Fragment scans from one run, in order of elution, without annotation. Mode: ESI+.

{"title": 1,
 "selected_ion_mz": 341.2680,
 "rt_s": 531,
 "peakList": [[341.268, 100], [339.307, 4], [339.251, 3], [336.028, 2], [331.134, 5], [323.303, 3], [320.155, 5], [319.876, 3], [316.139, 2], [300.993, 5], [300.246, 3], [296.016, 3], [282.272, 4], [280.849, 3], [280.265, 3], [276.923, 4], [264.980, 3], [264.053, 6], [261.018, 2], [258.012, 2], [248.929, 3], [245.104, 5], [240.119, 3], [239.097, 2], [213.860, 3], [206.004, 3], [196.081, 3], [178.969, 4], [172.961, 4], [169.974, 3], [166.979, 3], [164.030, 3], [163.971, 3], [139.110, 3], [131.933, 3], [86.057, 4]]}

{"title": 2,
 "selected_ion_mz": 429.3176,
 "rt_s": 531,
 "peakList": [[429.320, 100], [427.264, 3], [427.186, 3], [411.245, 3], [407.889, 3], [405.059, 3], [399.979, 3], [399.049, 3], [392.333, 3], [384.046, 5], [383.438, 3], [372.877, 3], [371.187, 4], [371.140, 3], [355.846, 3], [352.341, 3], [344.161, 3], [330.180, 3], [314.916, 4], [312.300, 5], [311.293, 8], [311.015, 3], [275.163, 3], [271.165, 3], [267.110, 3], [265.115, 3], [257.067, 3], [243.938, 3], [199.078, 3], [199.037, 3], [174.068, 3], [157.081, 5], [156.003, 2], [128.952, 3], [110.977, 2], [89.056, 3]]}

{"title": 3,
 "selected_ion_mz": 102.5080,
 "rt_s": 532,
 "peakList": [[100.006, 40], [99.008, 13], [97.028, 42], [91.026, 9], [91.000, 37], [90.943, 7], [88.021, 100], [79.113, 8], [79.016, 96], [78.935, 10]]}

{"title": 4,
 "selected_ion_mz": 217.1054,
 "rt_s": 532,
 "peakList": [[217.106, 100], [214.944, 4], [212.950, 6], [207.045, 4], [194.971, 6], [194.938, 3], [192.977, 4], [189.962, 5], [182.109, 6], [178.911, 3], [176.913, 3], [175.951, 6], [175.017, 2], [174.956, 10], [171.891, 2], [163.110, 3], [157.126, 5], [151.936, 4], [150.980, 3], [135.924, 4], [134.931, 5], [133.065, 4], [131.000, 4], [113.961, 4], [95.084, 5], [78.079, 4]]}

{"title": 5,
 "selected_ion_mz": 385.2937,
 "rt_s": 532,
 "peakList": [[385.294, 100], [383.168, 8], [382.204, 8], [380.874, 5], [369.417, 10], [367.220, 5], [350.303, 7], [349.257, 4], [347.396, 5], [342.898, 5], [339.657, 8], [338.375, 4], [335.176, 4], [325.145, 5], [320.841, 4], [294.973, 4], [293.950, 4], [289.745, 6], [283.121, 4], [273.216, 5], [269.030, 5], [260.773, 6], [246.941, 6], [246.910, 4], [242.191, 5], [230.892, 4], [229.134, 6], [226.851, 5], [185.942, 6], [172.953, 8], [171.019, 5], [169.993, 5], [166.943, 5], [131.056, 4], [130.983, 5], [85.098, 5]]}

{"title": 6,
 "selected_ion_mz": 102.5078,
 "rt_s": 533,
 "peakList": [[101.004, 8], [100.000, 9], [97.028, 59], [91.997, 9], [90.999, 41], [88.023, 100], [79.016, 62]]}

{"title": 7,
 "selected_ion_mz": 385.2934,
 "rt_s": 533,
 "peakList": [[385.293, 100], [383.253, 5], [370.736, 3], [369.125, 4], [366.958, 3], [364.190, 3], [362.900, 3], [359.140, 4], [351.143, 4], [335.993, 4], [323.172, 4], [305.021, 3], [302.873, 3], [297.286, 3], [290.295, 5], [289.087, 4], [284.813, 4], [273.141, 3], [233.002, 4], [214.054, 4], [212.067, 4], [211.065, 5], [209.016, 4], [203.899, 3], [200.994, 3], [196.947, 4], [184.981, 4], [177.950, 4], [174.986, 3], [169.061, 3], [161.019, 4], [160.984, 5], [145.098, 4], [145.079, 3], [140.982, 3], [135.003, 4]]}

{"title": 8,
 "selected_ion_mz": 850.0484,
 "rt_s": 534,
 "peakList": [[850.052, 42], [838.452, 9], [810.019, 10], [809.007, 39], [807.998, 100], [807.025, 6], [802.990, 9], [774.555, 6], [768.606, 5], [763.441, 5], [736.646, 5], [696.004, 5], [692.822, 5], [675.982, 11], [661.618, 6], [652.939, 6], [651.048, 7], [645.283, 10], [613.361, 7], [588.969, 6], [476.886, 5], [464.426, 6], [453.430, 7], [450.418, 7], [400.162, 5], [398.976, 5], [369.823, 6], [319.936, 6], [307.039, 5], [273.912, 7], [225.002, 10], [204.090, 6], [198.089, 5], [184.050, 6], [156.991, 7], [113.961, 7]]}

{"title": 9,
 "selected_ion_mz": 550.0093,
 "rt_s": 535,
 "peakList": [[547.341, 17], [539.005, 11], [538.498, 23], [537.492, 14], [527.500, 31], [526.998, 100], [526.941, 15], [525.998, 14], [501.699, 12], [471.275, 12], [456.173, 12], [442.006, 10], [433.523, 11], [433.235, 10], [413.339, 13], [373.868, 17], [345.874, 11], [342.903, 12], [331.306, 10], [321.121, 11], [316.903, 11], [313.282, 10], [254.038, 10], [236.962, 17], [235.932, 10], [228.939, 11], [192.998, 10], [173.079, 15], [169.021, 11], [162.999, 14], [151.983, 14], [133.977, 32], [132.991, 11], [117.082, 13], [116.959, 14], [115.959, 13]]}

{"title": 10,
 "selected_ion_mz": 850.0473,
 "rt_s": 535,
 "peakList": [[850.046, 29], [847.303, 7], [815.272, 5], [809.000, 33], [808.899, 6], [808.004, 100], [782.284, 6], [746.050, 7], [737.858, 5], [711.096, 8], [695.998, 9], [687.906, 6], [687.440, 5], [678.094, 6], [675.994, 14], [655.977, 7], [637.550, 7], [594.621, 5], [569.811, 6], [565.969, 5], [531.577, 5], [530.077, 6], [485.926, 6], [473.019, 5], [439.981, 8], [401.166, 7], [388.966, 5], [383.096, 5], [375.037, 7], [366.835, 5], [302.872, 5], [245.939, 8], [217.014, 5], [213.139, 5], [170.994, 5], [161.926, 7]]}

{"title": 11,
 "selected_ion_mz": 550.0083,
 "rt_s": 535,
 "peakList": [[547.381, 8], [536.992, 7], [532.340, 10], [531.284, 8], [528.980, 7], [526.998, 100], [520.996, 10], [498.841, 8], [472.989, 7], [467.834, 8], [458.926, 7], [456.900, 7], [456.694, 10], [393.869, 8], [371.980, 9], [364.776, 7], [338.767, 7], [329.984, 9], [321.934, 14], [288.006, 10], [277.158, 13], [247.974, 9], [247.933, 13], [207.968, 8], [194.997, 7], [184.954, 7], [167.944, 7], [161.021, 8], [133.969, 18], [132.986, 7], [131.977, 9], [131.000, 7], [125.031, 8], [123.951, 7], [115.956, 17], [74.933, 10]]}

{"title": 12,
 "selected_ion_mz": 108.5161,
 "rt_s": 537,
 "peakList": [[99.008, 18], [98.950, 27], [98.010, 19], [96.009, 100], [95.976, 17], [95.011, 51], [87.003, 73], [86.006, 58], [77.996, 41]]}

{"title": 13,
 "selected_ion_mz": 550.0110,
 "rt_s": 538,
 "peakList": [[542.997, 14], [538.995, 17], [538.503, 10], [529.000, 8], [527.990, 20], [527.517, 8], [527.001, 100], [526.504, 14], [512.277, 9], [510.198, 11], [485.489, 9], [479.257, 8], [470.987, 10], [452.011, 13], [436.026, 9], [424.980, 10], [362.963, 8], [348.977, 12], [339.939, 8], [333.966, 9], [327.946, 10], [325.150, 8], [319.944, 15], [314.202, 8], [311.189, 9], [276.887, 8], [261.182, 10], [259.935, 11], [256.971, 18], [247.931, 9], [221.127, 16], [182.054, 10], [175.985, 14], [133.969, 17], [131.975, 12], [117.985, 9]]}

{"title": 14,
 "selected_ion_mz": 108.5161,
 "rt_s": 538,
 "peakList": [[105.026, 12], [100.101, 8], [99.013, 15], [98.947, 12], [96.008, 95], [95.009, 43], [87.002, 100], [86.007, 25]]}

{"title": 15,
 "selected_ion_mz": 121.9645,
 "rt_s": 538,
 "peakList": [[121.963, 100], [116.963, 4], [113.962, 11], [111.967, 6], [111.946, 4], [98.938, 3], [98.006, 4], [88.021, 8], [78.031, 4]]}

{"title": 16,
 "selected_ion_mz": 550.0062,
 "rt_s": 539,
 "peakList": [[547.360, 16], [540.511, 8], [538.504, 16], [530.975, 8], [529.003, 10], [527.999, 10], [527.878, 7], [526.994, 100], [525.993, 12], [518.908, 9], [517.355, 7], [516.939, 11], [503.860, 7], [484.103, 8], [471.294, 7], [462.148, 9], [452.833, 7], [431.296, 7], [420.940, 8], [415.194, 7], [398.933, 7], [386.718, 7], [314.953, 8], [297.082, 7], [249.150, 7], [238.933, 8], [216.891, 7], [207.035, 7], [184.949, 7], [176.973, 7], [133.972, 25], [131.004, 10], [121.951, 6], [121.104, 6], [117.957, 11], [104.108, 7]]}

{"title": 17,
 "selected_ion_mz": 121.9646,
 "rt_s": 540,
 "peakList": [[121.964, 100], [113.961, 8], [111.967, 14], [107.944, 6], [102.967, 4], [99.947, 12], [98.136, 4], [98.008, 6], [90.945, 2], [88.025, 7], [80.930, 3]]}

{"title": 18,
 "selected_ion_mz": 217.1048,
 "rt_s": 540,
 "peakList": [[217.106, 100], [204.109, 6], [195.919, 6], [195.007, 8], [194.963, 4], [193.955, 4], [192.964, 7], [178.910, 5], [176.909, 3], [174.954, 12], [169.950, 9], [166.980, 5], [164.953, 5], [162.138, 5], [151.992, 4], [151.935, 11], [147.119, 6], [145.957, 4], [136.924, 3], [133.927, 16], [115.962, 6], [113.964, 4], [95.085, 6], [82.946, 6], [80.945, 4]]}

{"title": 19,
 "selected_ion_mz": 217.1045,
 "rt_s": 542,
 "peakList": [[217.104, 100], [207.152, 4], [195.979, 4], [192.959, 10], [177.115, 3], [175.028, 4], [174.963, 4], [171.987, 3], [168.958, 2], [159.005, 3], [157.967, 5], [154.076, 5], [152.944, 3], [151.936, 12], [147.973, 3], [133.922, 13], [133.045, 5], [132.934, 4], [130.999, 5], [123.953, 5], [118.085, 3], [81.912, 4]]}

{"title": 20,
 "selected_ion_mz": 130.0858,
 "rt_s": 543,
 "peakList": [[130.084, 100], [127.050, 6], [119.015, 8], [118.007, 16], [113.966, 13], [113.950, 10], [111.968, 6], [107.945, 11], [107.014, 13], [97.008, 8], [87.003, 8], [84.080, 8]]}

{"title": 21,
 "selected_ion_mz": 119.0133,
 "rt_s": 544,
 "peakList": [[119.013, 100], [113.963, 33], [99.947, 58], [98.951, 14], [90.905, 36], [76.930, 21]]}

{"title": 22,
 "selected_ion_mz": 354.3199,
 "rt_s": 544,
 "peakList": [[354.324, 100], [334.951, 14], [332.865, 21], [332.282, 25], [331.306, 25], [315.295, 12], [314.295, 24], [312.889, 21], [287.121, 14], [269.943, 15], [268.977, 12], [245.234, 18], [237.852, 14], [229.075, 14], [220.853, 12], [215.169, 12], [200.001, 22], [195.017, 14], [186.944, 17], [184.018, 15], [179.148, 13], [174.894, 14], [168.097, 17], [166.963, 12], [161.014, 19], [156.933, 14], [138.949, 15], [133.927, 19], [132.986, 12], [128.951, 14], [127.092, 16], [117.070, 23], [114.074, 14], [95.018, 31], [90.977, 28], [77.001, 14]]}

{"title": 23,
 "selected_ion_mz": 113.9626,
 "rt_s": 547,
 "peakList": [[113.962, 100], [108.961, 2], [104.008, 3], [103.011, 8], [101.007, 3], [100.942, 3], [100.005, 10], [99.003, 3], [92.000, 5], [91.034, 1], [90.999, 26], [90.946, 20], [90.019, 4], [90.001, 2], [89.949, 2], [87.049, 3], [85.939, 3]]}

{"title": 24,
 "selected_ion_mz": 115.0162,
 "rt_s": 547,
 "peakList": [[111.961, 7], [108.957, 10], [104.005, 16], [103.007, 33], [101.004, 24], [100.941, 24], [100.027, 16], [100.006, 27], [97.971, 10], [92.999, 20], [92.946, 10], [91.999, 36], [91.980, 14], [91.001, 30], [90.946, 100], [82.993, 8], [81.996, 8], [74.928, 9]]}

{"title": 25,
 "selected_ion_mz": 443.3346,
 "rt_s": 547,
 "peakList": [[443.336, 100], [441.407, 11], [440.411, 6], [433.292, 11], [425.223, 7], [423.330, 10], [420.954, 6], [419.874, 9], [416.896, 6], [415.018, 6], [401.203, 8], [399.774, 7], [383.652, 5], [378.871, 6], [377.260, 5], [372.879, 6], [368.120, 14], [365.929, 6], [363.806, 7], [355.989, 7], [355.216, 11], [338.795, 7], [335.828, 7], [318.995, 7], [317.367, 7], [312.027, 5], [309.033, 9], [287.858, 5], [281.247, 9], [228.884, 10], [208.048, 6], [203.125, 6], [201.949, 5], [201.074, 6], [189.071, 8], [131.003, 7]]}

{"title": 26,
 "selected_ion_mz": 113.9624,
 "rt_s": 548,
 "peakList": [[113.963, 100], [108.958, 9], [108.001, 3], [107.939, 2], [106.894, 3], [103.008, 5], [102.006, 4], [100.941, 2], [100.027, 5], [100.004, 13], [97.962, 2], [91.997, 7], [91.000, 33], [90.945, 16], [88.949, 1], [81.993, 4], [80.930, 2]]}

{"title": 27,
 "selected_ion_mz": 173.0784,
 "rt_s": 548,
 "peakList": [[173.078, 100], [167.950, 8], [155.978, 4], [153.950, 2], [150.975, 2], [150.943, 3], [149.940, 32], [148.975, 1], [142.940, 1], [135.995, 2], [133.928, 1], [132.932, 2], [131.928, 32], [130.063, 2], [128.962, 2], [109.958, 5], [103.960, 2], [90.896, 4], [89.905, 4]]}

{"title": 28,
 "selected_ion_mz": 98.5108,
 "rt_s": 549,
 "peakList": [[96.007, 82], [87.002, 100], [82.996, 12], [77.996, 7]]}

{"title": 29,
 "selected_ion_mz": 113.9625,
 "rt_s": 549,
 "peakList": [[113.963, 100], [108.957, 5], [104.008, 4], [103.009, 17], [102.010, 4], [101.004, 9], [100.941, 6], [100.006, 30], [99.005, 4], [91.998, 13], [91.000, 50], [90.946, 37], [87.042, 4], [82.927, 3], [81.997, 7]]}

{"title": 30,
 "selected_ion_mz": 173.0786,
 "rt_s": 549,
 "peakList": [[173.076, 100], [167.948, 4], [160.004, 4], [155.973, 4], [153.956, 11], [152.150, 4], [151.938, 10], [150.017, 10], [149.982, 6], [149.940, 45], [141.959, 5], [137.100, 4], [135.010, 4], [133.944, 5], [132.981, 5], [132.958, 4], [132.932, 3], [131.929, 65], [130.932, 4], [130.062, 7], [127.965, 4], [95.086, 3], [90.945, 5], [90.902, 7]]}

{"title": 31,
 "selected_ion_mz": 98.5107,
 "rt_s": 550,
 "peakList": [[96.008, 83], [95.011, 10], [90.946, 4], [87.044, 3], [87.002, 100], [86.005, 7], [77.996, 10], [77.000, 3]]}

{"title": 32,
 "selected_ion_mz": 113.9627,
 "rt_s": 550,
 "peakList": [[113.963, 100], [108.952, 4], [104.009, 9], [103.009, 20], [100.944, 9], [100.013, 7], [95.028, 4], [92.868, 2], [91.995, 4], [91.044, 2], [91.000, 49], [90.948, 29], [89.998, 5], [83.057, 4], [83.050, 3]]}

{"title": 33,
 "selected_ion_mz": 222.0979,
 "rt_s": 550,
 "peakList": [[217.978, 19], [211.085, 17], [210.096, 50], [204.001, 27], [199.078, 22], [198.990, 26], [196.950, 18], [194.954, 19], [193.004, 24], [192.980, 20], [188.124, 23], [178.948, 22], [171.012, 58], [169.032, 26], [168.923, 26], [167.948, 17], [166.948, 19], [166.040, 26], [159.967, 42], [158.031, 20], [157.932, 31], [141.999, 19], [141.960, 19], [139.924, 19], [137.010, 26], [128.022, 26], [124.091, 17], [122.990, 20], [120.999, 23], [119.071, 31], [118.993, 25], [115.972, 24], [113.960, 100], [99.040, 27], [94.063, 27], [86.093, 21]]}

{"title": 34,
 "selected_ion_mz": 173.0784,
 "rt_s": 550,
 "peakList": [[173.078, 100], [168.020, 3], [167.951, 3], [155.969, 11], [154.973, 3], [153.938, 2], [153.177, 3], [151.936, 8], [150.969, 4], [150.941, 5], [150.016, 8], [149.990, 3], [149.961, 9], [149.939, 25], [148.981, 7], [136.919, 3], [133.924, 6], [132.966, 3], [132.939, 4], [132.004, 3], [131.929, 27], [130.122, 2], [130.058, 3], [128.105, 3], [109.956, 3], [108.914, 3], [98.966, 3], [90.948, 3], [88.009, 3]]}

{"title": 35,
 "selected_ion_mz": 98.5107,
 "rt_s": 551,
 "peakList": [[96.126, 4], [96.008, 48], [95.009, 9], [90.947, 10], [90.007, 4], [87.031, 6], [87.003, 100], [86.006, 4], [82.995, 4], [77.997, 10], [77.003, 6]]}

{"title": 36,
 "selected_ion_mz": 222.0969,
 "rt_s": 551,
 "peakList": [[217.989, 38], [217.848, 45], [216.971, 39], [212.098, 45], [211.090, 100], [210.077, 83], [201.096, 41], [200.974, 61], [200.102, 39], [184.959, 41], [182.960, 38], [179.054, 68], [171.020, 68], [169.048, 79], [167.059, 59], [166.943, 38], [165.058, 56], [163.956, 45], [163.118, 50], [160.993, 50], [160.020, 38], [158.055, 44], [141.958, 58], [137.005, 70], [135.049, 48], [131.971, 42], [125.981, 53], [118.998, 86], [107.047, 38], [97.974, 45]]}

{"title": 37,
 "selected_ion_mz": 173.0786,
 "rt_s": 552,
 "peakList": [[173.079, 100], [171.062, 4], [168.949, 2], [167.951, 8], [166.211, 5], [158.969, 8], [155.980, 6], [154.969, 2], [150.937, 2], [150.012, 6], [149.992, 4], [149.940, 28], [149.001, 4], [133.925, 3], [131.926, 26], [130.932, 2], [130.057, 5], [125.988, 3], [109.963, 4], [94.912, 5], [90.902, 9]]}

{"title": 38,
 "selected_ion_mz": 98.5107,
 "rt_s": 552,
 "peakList": [[97.008, 6], [96.043, 4], [96.008, 66], [95.011, 4], [90.986, 3], [90.946, 5], [88.003, 6], [87.003, 100], [86.004, 3], [77.997, 10]]}

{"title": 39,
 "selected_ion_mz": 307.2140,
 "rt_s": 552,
 "peakList": [[307.215, 100], [305.305, 5], [305.248, 37], [305.213, 5], [305.164, 5], [290.700, 5], [289.256, 6], [289.206, 8], [285.842, 6], [283.965, 8], [283.035, 10], [278.838, 6], [278.133, 6], [276.147, 8], [273.123, 5], [268.057, 7], [239.116, 12], [233.027, 7], [228.109, 6], [224.115, 10], [223.119, 19], [216.962, 5], [204.092, 5], [198.998, 6], [187.048, 6], [171.016, 15], [159.971, 11], [155.017, 13], [153.003, 16], [151.095, 6], [141.961, 5], [137.009, 19], [132.992, 5], [123.017, 4], [121.013, 15], [107.065, 5]]}

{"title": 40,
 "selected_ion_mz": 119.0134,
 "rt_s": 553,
 "peakList": [[119.012, 56], [116.873, 22], [114.965, 36], [112.975, 52], [110.984, 50], [108.017, 100], [90.901, 50], [80.938, 34], [76.924, 40]]}

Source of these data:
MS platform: maXis
Run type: blank
Dataset: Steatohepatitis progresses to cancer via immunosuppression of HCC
